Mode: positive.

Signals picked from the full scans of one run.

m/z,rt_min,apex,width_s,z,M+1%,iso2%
110.002,0.70,7.8e2,3,-,-,-
223.992,0.70,4.7e2,4,-,-,-
182.966,0.70,3.8e2,4,-,-,-
200.977,0.70,2.9e2,4,-,-,-
638.891,0.70,2.4e2,3,-,-,-
382.934,0.70,1.9e2,3,-,-,-
183.969,0.70,1.3e2,4,-,-,-
383.933,0.70,1.2e2,3,-,-,-
410.930,0.70,1.1e2,2,-,-,-
671.845,0.70,1.1e2,3,-,-,-
201.980,0.70,8.9e1,5,-,-,-
669.848,0.70,7.5e1,3,-,-,-
411.930,0.70,5.6e1,3,-,-,-
112.009,0.71,2.8e2,5,-,-,-
111.013,0.71,2.7e2,5,-,-,-
640.889,0.71,2.6e2,4,-,-,-
639.890,0.71,2.3e2,3,-,-,-
641.888,0.71,1.9e2,3,-,-,-
225.992,0.71,1.7e2,4,-,-,-
224.996,0.71,1.6e2,3,-,-,-
642.889,0.71,1.6e2,3,-,-,-
384.933,0.71,1.6e2,3,-,-,-
184.967,0.71,1.6e2,3,1,19,-
268.953,0.71,1.5e2,4,-,-,-
114.990,0.71,1.5e2,4,-,-,-
128.023,0.71,1.3e2,5,-,-,-
151.040,0.71,1.3e2,4,-,-,-
140.967,0.71,1.1e2,5,-,-,-
202.979,0.71,1.1e2,4,-,-,-
270.952,0.71,8.4e1,3,-,-,-
670.844,0.71,8.1e1,3,-,-,-
524.910,0.71,7.4e1,3,-,-,-
412.924,0.71,7.1e1,3,-,-,-
414.896,0.71,6.8e1,4,-,-,-
525.909,0.71,6.3e1,3,-,-,-
140.964,0.72,1.1e2,5,-,-,-
254.948,0.72,1.0e2,4,-,-,-
213.921,0.72,9.4e1,4,-,-,-
214.919,0.72,6.5e1,4,-,-,-
385.921,0.72,6.5e1,4,-,-,-
296.948,0.72,6.0e1,4,-,-,-
386.921,0.72,5.6e1,3,-,-,-
878.591,0.77,2.4e2,3,-,-,-
442.802,0.77,1.8e2,3,-,-,-
528.762,0.77,1.3e2,3,-,-,-
862.616,0.77,9.2e1,3,-,-,-
778.656,0.77,9.1e1,3,-,-,-
946.580,0.77,8.2e1,3,-,-,-
1116.495,0.77,7.6e1,2,-,-,-
1081.495,0.77,7.1e1,2,-,-,-
1030.533,0.77,6.7e1,2,-,-,-
1200.446,0.77,6.4e1,2,-,-,-
1207.450,0.77,5.5e1,2,-,-,-
526.765,0.78,2.5e2,3,-,-,-
962.545,0.78,2.0e2,2,1,43,-
1046.517,0.78,1.5e2,3,-,-,-
1216.433,0.78,1.2e2,3,-,-,-
694.684,0.78,9.6e1,3,-,-,-
610.725,0.78,9.5e1,2,-,-,-
1384.362,0.78,8.1e1,3,-,-,-
190.917,0.78,6.8e1,3,-,-,-
290.848,0.79,3.2e3,4,-,-,-
206.884,0.79,1.8e3,3,-,-,-
542.733,0.79,1.5e3,3,1,8,52
458.772,0.79,1.2e3,3,-,-,-
292.851,0.79,1.1e3,4,-,-,-
122.925,0.79,1.1e3,4,-,-,-
208.889,0.79,6.2e2,3,-,-,-
460.772,0.79,5.3e2,3,-,-,-
626.700,0.79,2.6e2,3,-,-,-
380.772,0.79,2.6e2,2,-,-,-
710.661,0.79,2.5e2,3,-,-,-
794.624,0.79,2.3e2,3,-,-,-
374.814,0.79,2.1e2,3,-,-,-
546.736,0.79,2.0e2,3,-,-,-
796.623,0.79,1.7e2,3,-,-,-
1130.463,0.79,1.3e2,3,-,-,-
462.776,0.79,1.3e2,3,-,-,-
376.813,0.79,1.2e2,2,-,-,-
1388.331,0.79,8.4e1,2,-,-,-
1208.439,0.79,6.2e1,2,-,-,-
952.529,0.79,5.6e1,4,-,-,-
124.927,0.79,2.1e2,4,-,-,-
965.546,0.79,8.5e1,2,-,-,-
545.746,0.79,7.8e1,2,-,-,-
1198.467,0.79,6.6e1,3,-,-,-
210.976,0.81,3.1e2,2,-,-,-
222.993,0.81,2.7e2,2,-,-,-
185.036,0.82,7.2e2,2,-,-,-
212.852,0.82,2.4e2,3,-,-,-
175.122,0.82,2.1e2,2,-,-,-
105.113,0.82,8.5e1,3,-,-,-
133.063,0.83,2.2e2,3,-,-,-
174.898,0.83,1.8e2,5,-,-,-
134.049,0.83,8.5e1,3,-,-,-
184.079,0.83,8.1e1,2,-,-,-
104.106,0.84,4.4e2,4,-,-,-
147.079,0.84,4.0e2,4,-,-,-
130.050,0.85,4.6e2,4,-,-,-
186.023,0.85,7.4e1,3,-,-,-
